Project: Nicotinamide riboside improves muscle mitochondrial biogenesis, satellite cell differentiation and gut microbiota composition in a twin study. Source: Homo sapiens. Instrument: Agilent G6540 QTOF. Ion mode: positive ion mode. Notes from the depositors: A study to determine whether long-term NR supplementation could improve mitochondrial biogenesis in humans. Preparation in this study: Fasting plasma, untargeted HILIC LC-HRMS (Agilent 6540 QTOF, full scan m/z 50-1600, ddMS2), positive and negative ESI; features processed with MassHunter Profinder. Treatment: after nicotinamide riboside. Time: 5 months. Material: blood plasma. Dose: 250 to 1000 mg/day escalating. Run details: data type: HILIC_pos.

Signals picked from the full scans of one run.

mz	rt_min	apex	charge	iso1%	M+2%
1194.819	0.42	5.6e3	1	91	-
515.414	0.43	1.7e6	1	32	9
532.441	0.43	1.6e6	1	31	9
663.455	0.43	1.4e6	1	44	10
604.462	0.43	8.3e4	1	33	11
537.395	0.43	7.4e4	1	33	-
553.369	0.43	3.5e4	1	37	17
329.215	0.43	2.9e4	1	18	-
621.311	0.43	2.3e4	-	-	-
499.436	0.43	1.9e4	1	32	-
707.491	0.43	1.6e4	1	56	-
560.462	0.43	1.6e4	-	-	-
607.392	0.43	1.3e4	-	-	-
708.498	0.43	1.1e4	1	29	-
750.407	0.43	8.3e3	1	46	-
546.453	0.43	7.3e3	-	-	-
680.480	0.43	7.0e3	1	47	-
587.435	0.43	5.5e3	-	-	-
721.507	0.43	5.5e3	1	51	-
801.553	0.43	4.4e3	1	62	-
143.016	0.43	4.2e3	-	-	-
543.446	0.43	3.9e3	1	45	-
347.225	0.43	3.7e3	-	-	-
529.428	0.43	2.7e3	-	-	-
431.179	0.44	7.2e4	1	27	7
531.408	0.44	6.1e4	-	-	-
430.379	0.44	3.9e4	1	31	-
429.373	0.44	3.0e4	-	-	-
637.306	0.44	2.1e4	-	-	-
654.332	0.44	1.9e4	1	34	-
473.318	0.44	1.8e4	1	31	-
647.459	0.44	1.5e4	1	44	12
566.410	0.44	1.2e4	-	-	-
565.404	0.44	9.1e3	-	-	-
567.417	0.44	7.8e3	-	-	-
549.409	0.44	6.5e3	-	-	-
550.415	0.44	5.7e3	-	-	-
571.448	0.44	4.9e3	1	52	-
583.414	0.44	4.8e3	-	-	-
338.343	0.45	4.2e5	1	23	4
228.196	0.45	8.1e4	1	13	-
226.181	0.45	8.1e4	1	14	-
244.192	0.45	3.9e4	1	14	-
551.424	0.45	3.1e4	1	48	16
714.369	0.45	2.1e4	1	36	-
742.401	0.45	1.9e4	1	37	-
399.251	0.45	1.7e4	-	-	-
369.352	0.45	1.6e4	-	-	-
208.170	0.45	1.2e4	-	-	-
311.308	0.45	8.7e3	-	-	-
728.384	0.45	7.2e3	1	41	-
269.227	0.45	6.4e3	-	-	-
445.368	0.45	5.3e3	-	-	-
366.373	0.45	5.1e3	-	-	-
588.350	0.45	4.8e3	-	-	-
597.394	0.45	4.4e3	-	-	-
530.311	0.45	4.2e3	-	-	-
756.412	0.45	3.1e3	-	-	-
256.228	0.45	3.1e3	-	-	-
754.401	0.45	3.1e3	-	-	-
896.298	0.45	3.0e3	-	-	-
480.257	0.45	2.7e3	-	-	-
568.298	0.46	2.6e6	1	27	6
585.272	0.46	1.1e6	1	36	7
640.319	0.46	1.5e5	1	28	8
584.264	0.46	9.0e4	-	-	-
816.424	0.46	7.7e4	1	39	11
299.140	0.46	7.1e4	1	17	-
392.192	0.46	6.5e4	1	19	-
622.308	0.46	4.4e4	1	34	17
577.483	0.46	3.7e4	1	36	-
575.467	0.46	2.8e4	1	40	-
281.248	0.46	2.5e4	1	22	-
312.160	0.46	2.0e4	-	-	-
336.326	0.46	1.8e4	1	29	-
595.494	0.46	1.6e4	1	42	-
595.308	0.46	1.5e4	1	42	-
279.232	0.46	1.5e4	1	22	-
299.259	0.46	1.4e4	-	-	-
436.219	0.46	1.4e4	-	-	-
579.497	0.46	1.3e4	1	41	-
581.240	0.46	1.3e4	1	53	-
589.226	0.46	1.0e4	-	-	-
583.254	0.46	9.7e3	-	-	-
464.213	0.46	9.6e3	-	-	-
177.055	0.46	9.6e3	-	-	-
524.272	0.46	9.4e3	1	26	-
573.453	0.46	9.4e3	-	-	-
557.456	0.46	8.9e3	1	33	-
573.253	0.46	8.7e3	-	-	-
223.097	0.46	8.0e3	-	-	-
593.479	0.46	7.7e3	-	-	-
352.321	0.46	7.6e3	-	-	-
386.219	0.46	6.9e3	-	-	-
475.298	0.46	6.5e3	1	36	-
399.326	0.46	6.4e3	-	-	-
450.233	0.46	6.3e3	-	-	-
888.443	0.46	5.8e3	-	-	-
694.330	0.46	5.7e3	-	-	-
354.336	0.46	5.5e3	-	-	-
551.271	0.46	5.3e3	-	-	-
591.462	0.46	5.0e3	-	-	-
712.339	0.46	4.9e3	-	-	-
283.109	0.46	4.4e3	-	-	-
209.154	0.46	4.3e3	-	-	-
285.124	0.46	3.9e3	-	-	-
149.023	0.46	3.9e3	-	-	-
347.170	0.46	3.4e3	-	-	-
368.316	0.46	3.4e3	-	-	-
334.310	0.46	3.4e3	-	-	-
469.389	0.46	3.4e3	-	-	-
641.546	0.46	3.3e3	-	-	-
277.216	0.46	3.0e3	-	-	-
635.468	0.46	2.7e3	-	-	-
397.236	0.46	2.6e3	-	-	-
320.171	0.47	8.2e4	1	16	3
286.145	0.47	4.8e4	-	-	-
198.186	0.47	2.5e4	1	13	-
521.421	0.47	1.1e4	1	35	-
468.390	0.47	1.0e4	1	41	-
424.364	0.47	9.6e3	1	29	-
295.228	0.47	9.4e3	1	20	-
380.338	0.47	9.1e3	1	22	-
417.228	0.47	7.9e3	-	-	-
556.297	0.47	7.8e3	-	-	-
297.243	0.47	5.8e3	-	-	-
496.277	0.47	5.7e3	-	-	-
698.361	0.47	5.6e3	-	-	-
99.044	0.47	5.2e3	-	-	-
519.407	0.47	5.0e3	-	-	-
315.197	0.47	4.6e3	-	-	-
300.289	0.47	4.1e3	-	-	-
540.302	0.47	3.9e3	-	-	-
617.477	0.47	3.6e3	1	45	-
313.238	0.47	3.5e3	-	-	-
303.144	0.47	3.3e3	-	-	-
523.434	0.47	3.3e3	-	-	-
836.463	0.47	3.0e3	-	-	-
541.293	0.47	3.0e3	-	-	-
363.311	0.47	2.8e3	-	-	-
415.213	0.48	3.9e4	1	27	-
432.239	0.48	2.0e4	-	-	-
183.078	0.48	1.1e4	-	-	-
315.135	0.48	9.4e3	-	-	-
324.203	0.48	9.3e3	-	-	-
512.416	0.48	7.8e3	-	-	-
158.154	0.48	5.7e3	-	-	-
556.443	0.48	5.5e3	-	-	-
417.338	0.48	5.2e3	-	-	-
716.404	0.48	4.8e3	-	-	-
600.467	0.48	2.9e3	-	-	-
207.160	0.49	1.3e5	1	10	-
387.194	0.49	7.4e4	-	-	-
224.186	0.49	2.3e4	1	14	-
431.316	0.49	1.9e4	1	30	-
131.107	0.49	1.6e4	-	-	-
200.165	0.49	1.3e4	-	-	-
212.020	0.49	1.3e4	-	-	-
73.065	0.49	1.3e4	-	-	-
471.347	0.49	7.9e3	-	-	-
109.101	0.49	7.7e3	-	-	-
221.081	0.49	3.6e3	-	-	-
805.461	0.49	2.6e3	-	-	-
182.058	0.50	1.9e4	-	-	-
165.031	0.50	1.2e4	-	-	-
430.244	0.50	6.2e3	-	-	-
406.208	0.50	4.9e3	-	-	-
117.092	0.50	2.9e3	-	-	-
752.373	0.50	2.5e3	-	-	-
447.312	0.50	2.5e3	-	-	-
514.287	0.51	8.5e4	1	23	6
655.316	0.51	1.7e4	1	37	-
287.149	0.51	9.1e3	-	-	-
322.187	0.51	3.6e3	-	-	-
470.259	0.51	3.4e3	-	-	-
591.317	0.51	3.1e3	1	48	-
266.161	0.52	3.4e4	1	14	-
249.134	0.52	3.1e4	-	-	-
547.220	0.52	7.7e3	1	30	-
136.112	0.52	5.9e3	-	-	-
251.186	0.52	4.8e3	-	-	-
536.271	0.52	3.4e3	-	-	-
365.214	0.52	2.9e3	-	-	-
512.271	0.52	2.7e3	1	38	-
666.336	0.52	2.6e3	-	-	-
473.327	0.53	8.2e3	-	-	-
153.128	0.53	6.1e3	-	-	-
452.215	0.53	3.9e3	-	-	-
111.117	0.53	3.6e3	-	-	-
301.119	0.53	3.6e3	-	-	-
433.332	0.53	3.0e3	-	-	-
396.223	0.54	6.1e3	-	-	-
211.145	0.54	5.7e3	-	-	-
240.144	0.54	5.2e3	-	-	-
277.097	0.54	4.7e3	-	-	-
513.354	0.54	3.1e3	-	-	-
898.462	0.54	3.0e3	1	41	-
195.088	0.55	4.9e5	1	9	-
138.066	0.55	6.4e3	-	-	-
289.119	0.55	5.4e3	-	-	-
